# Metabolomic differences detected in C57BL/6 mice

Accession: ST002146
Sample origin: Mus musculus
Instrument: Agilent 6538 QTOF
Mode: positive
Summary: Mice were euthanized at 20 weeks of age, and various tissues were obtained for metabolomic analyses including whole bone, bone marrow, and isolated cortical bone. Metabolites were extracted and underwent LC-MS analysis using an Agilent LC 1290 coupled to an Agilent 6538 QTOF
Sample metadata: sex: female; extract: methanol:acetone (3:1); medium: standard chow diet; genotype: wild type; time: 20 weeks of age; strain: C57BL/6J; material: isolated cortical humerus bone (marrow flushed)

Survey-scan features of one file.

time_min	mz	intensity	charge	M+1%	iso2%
4.00	167.152	1.3e4	-	-	-
4.02	136.110	8.0e4	-	-	-
4.02	122.923	1.9e4	-	-	-
4.02	626.324	1.3e4	2	81	-
4.02	121.086	1.1e4	-	-	-
4.02	624.341	9.8e3	2	78	-
4.02	616.355	9.8e3	2	80	-
4.04	258.896	1.3e4	-	-	-
4.04	702.417	7.7e3	2	78	-
4.06	112.046	3.4e4	-	-	-
4.06	266.068	2.1e4	-	-	-
4.06	282.043	1.6e4	1	14	-
4.06	104.211	1.4e4	-	-	-
4.06	321.928	9.9e3	-	-	-
4.06	694.430	9.0e3	1	36	-
4.06	305.957	7.1e3	-	-	-
4.09	250.196	1.8e5	1	13	2
4.09	206.170	1.4e5	1	9	-
4.09	100.109	1.2e5	1	7	-
4.09	272.178	1.4e4	-	-	-
4.09	107.070	6.8e3	-	-	-
4.11	132.075	1.5e5	1	5	-
4.11	294.221	9.7e4	1	15	-
4.11	192.010	5.4e4	1	6	10
4.11	192.121	4.2e4	1	8	-
4.11	222.164	4.0e4	-	-	-
4.11	316.206	3.9e4	1	14	-
4.11	244.148	1.6e4	1	17	-
4.11	154.056	1.4e4	-	-	-
4.11	232.149	1.1e4	1	19	-
4.11	139.121	1.1e4	-	-	-
4.11	312.033	8.1e3	-	-	-
4.11	323.033	7.9e3	-	-	-
4.13	288.174	1.3e5	1	11	-
4.13	266.193	9.0e4	-	-	-
4.13	673.330	7.5e4	1	30	15
4.13	304.147	3.9e4	1	15	-
4.13	338.247	3.1e4	1	19	-
4.13	201.928	1.9e4	-	-	-
4.13	160.127	1.5e4	-	-	-
4.13	207.982	1.4e4	-	-	-
4.13	680.433	1.2e4	-	-	-
4.13	267.193	1.1e4	-	-	-
4.13	360.232	1.1e4	-	-	-
4.13	658.362	1.0e4	1	24	-
4.13	328.009	1.0e4	-	-	-
4.16	332.198	1.7e5	1	15	3
4.16	310.218	7.1e4	1	15	3
4.16	348.176	5.1e4	1	21	10
4.16	188.065	2.0e4	-	-	-
4.16	511.209	8.3e3	-	-	-
4.18	648.343	1.2e4	2	65	-
4.20	205.153	3.7e4	-	-	-
4.20	392.199	3.3e4	1	17	11
4.20	640.354	1.3e4	2	63	-
4.20	632.370	7.1e3	2	69	-
4.22	354.244	2.6e4	1	19	-
4.22	646.352	6.6e3	2	67	-
4.22	495.231	6.5e3	1	45	-
4.25	638.367	1.2e4	2	50	-
4.25	453.164	1.1e4	-	-	-
4.25	242.012	7.2e3	-	-	-
4.27	436.224	1.2e4	1	26	-
4.27	716.441	8.5e3	2	71	-
4.27	724.431	6.9e3	1	52	-
4.29	376.228	2.5e4	1	23	-
4.29	226.043	1.7e4	-	-	-
4.36	120.078	1.3e5	-	-	-
4.36	717.363	3.8e4	1	39	18
4.36	103.053	2.5e4	-	-	-
4.36	166.083	1.2e4	-	-	-
4.36	696.429	8.9e3	1	38	-
4.36	724.459	8.7e3	1	48	-
4.36	119.048	8.2e3	-	-	-
4.36	107.045	6.6e3	-	-	-
4.38	701.385	4.0e4	1	33	-
4.38	362.189	2.2e4	1	15	-
4.38	165.050	1.5e4	-	-	-
4.38	662.366	1.2e4	2	77	-
4.38	362.685	9.1e3	2	35	-
4.40	398.270	1.1e4	-	-	-
4.40	182.075	9.5e3	1	16	-
4.40	654.379	9.1e3	2	56	-
4.43	169.983	1.0e5	-	-	-
4.43	316.980	1.5e4	-	-	-
4.43	148.000	1.3e4	-	-	-
4.43	332.953	1.0e4	-	-	-
4.43	172.130	7.3e3	-	-	-
4.45	185.958	3.6e4	-	-	-
4.45	126.019	2.5e4	1	6	-
4.45	154.056	1.4e4	-	-	-
4.45	652.397	8.3e3	2	49	-
4.45	738.455	6.9e3	2	86	-
4.45	660.380	6.6e3	2	74	-
4.47	464.278	9.4e3	1	25	-
4.50	171.979	6.6e3	-	-	-
4.54	137.106	1.3e4	-	-	-
4.56	676.393	9.5e3	2	71	-
4.56	210.048	7.4e3	-	-	-
4.61	761.388	1.2e4	1	33	19
4.61	392.186	9.8e3	2	35	-
4.61	347.287	7.8e3	-	-	-
4.63	384.196	4.9e4	2	39	-
4.63	387.277	3.7e4	1	19	-
4.63	745.408	3.3e4	1	35	-
4.65	365.293	4.3e4	1	22	-
4.65	174.143	1.0e4	-	-	-
4.65	752.480	7.8e3	2	61	-
4.68	485.351	1.2e4	1	35	-
4.72	128.140	7.6e3	-	-	-
4.75	698.404	6.6e3	2	82	-
4.79	124.082	1.4e6	-	-	-
4.79	724.516	6.6e3	1	44	-
4.81	764.510	8.1e3	1	44	-
4.81	792.543	6.9e3	1	43	34
4.86	192.155	1.1e4	-	-	-
4.86	805.411	7.1e3	1	30	-
4.86	774.495	6.4e3	2	90	-
4.88	406.214	5.5e4	2	43	-
4.88	789.433	2.4e4	1	41	-
4.88	414.195	9.0e3	2	37	-
4.90	166.128	1.1e4	-	-	-
4.95	139.104	1.2e4	1	9	-
4.95	214.003	7.1e3	-	-	-
5.00	152.115	1.5e4	1	13	-
5.02	124.086	1.6e6	-	-	-
5.06	138.101	1.2e5	-	-	-
5.09	125.087	1.3e5	-	-	-
5.09	460.262	1.1e4	-	-	-
5.09	150.012	1.1e4	-	-	-
5.11	428.227	3.8e4	2	40	-
5.11	833.464	1.6e4	1	38	13
5.11	436.209	6.9e3	2	46	-
5.18	116.069	2.3e4	1	7	-
5.20	160.031	2.1e4	1	7	-
5.27	343.287	8.7e3	1	23	-
5.27	530.279	7.9e3	1	33	-
5.34	458.228	7.0e3	2	46	-
5.36	450.237	3.3e4	2	44	-
5.36	877.485	1.1e4	1	43	18
5.36	256.818	7.8e3	-	-	-
5.40	158.114	9.3e3	-	-	-
5.45	144.099	2.1e4	1	6	-
5.45	164.925	1.0e4	-	-	-
5.49	191.038	1.8e4	-	-	-
5.56	118.082	2.5e5	1	7	1
5.56	140.066	2.4e4	-	-	-
5.56	460.270	9.0e3	1	37	-
5.59	156.039	1.2e4	-	-	-
5.59	466.326	8.5e3	-	-	-
5.61	472.247	3.3e4	2	49	-
5.61	438.289	2.2e4	1	22	-
5.61	502.284	1.2e4	1	26	-
5.61	921.508	6.9e3	1	53	22
5.61	480.239	6.4e3	2	49	-
5.63	526.282	1.7e4	1	35	-
5.65	124.086	1.4e6	-	-	-
5.68	504.297	1.1e4	1	27	-
5.68	480.300	7.9e3	-	-	-
5.72	482.314	2.7e4	1	24	-
5.72	139.104	9.3e3	-	-	-
5.74	454.290	1.1e4	1	32	-
5.77	454.283	1.2e4	1	29	-
5.81	449.146	1.7e4	1	23	-
5.84	494.264	4.8e4	2	50	-
5.84	471.122	1.5e4	1	23	-
5.84	493.105	1.1e4	1	23	-
5.84	491.786	7.8e3	2	41	-
5.84	502.253	7.0e3	2	58	-
5.90	495.123	1.4e4	1	21	-
5.93	473.140	3.4e4	1	23	4
5.93	451.160	3.1e4	-	-	-
5.93	452.158	6.8e3	-	-	-
5.99	830.555	2.1e4	1	46	-
5.99	834.589	1.9e4	1	56	24
5.99	832.571	1.7e4	1	48	-
5.99	856.572	6.8e3	1	58	34
6.02	806.556	1.0e5	1	52	29
6.02	828.542	3.1e4	1	55	-
6.02	810.591	2.1e4	1	44	18
6.02	139.104	7.1e3	-	-	-
6.04	804.542	2.7e4	1	46	-
6.04	478.320	1.0e4	1	28	-
6.04	792.582	7.0e3	1	56	-
6.06	782.559	7.1e4	1	48	-
6.06	516.277	4.4e4	2	48	-
6.06	513.799	7.2e3	2	43	-
6.08	784.574	2.5e4	1	38	-
6.08	768.583	1.3e4	1	47	35
6.11	786.592	1.9e4	1	42	25
6.13	758.560	7.5e4	1	46	-
6.13	760.572	4.4e4	1	40	13
6.13	780.546	2.5e4	1	53	-
6.15	744.582	1.1e4	1	47	-
6.15	135.923	1.1e4	-	-	-
6.15	756.540	8.0e3	1	52	-
6.18	732.542	1.7e4	1	49	-
6.18	734.557	1.1e4	1	36	-
6.18	746.596	6.5e3	1	54	-
6.20	147.087	8.0e3	-	-	-
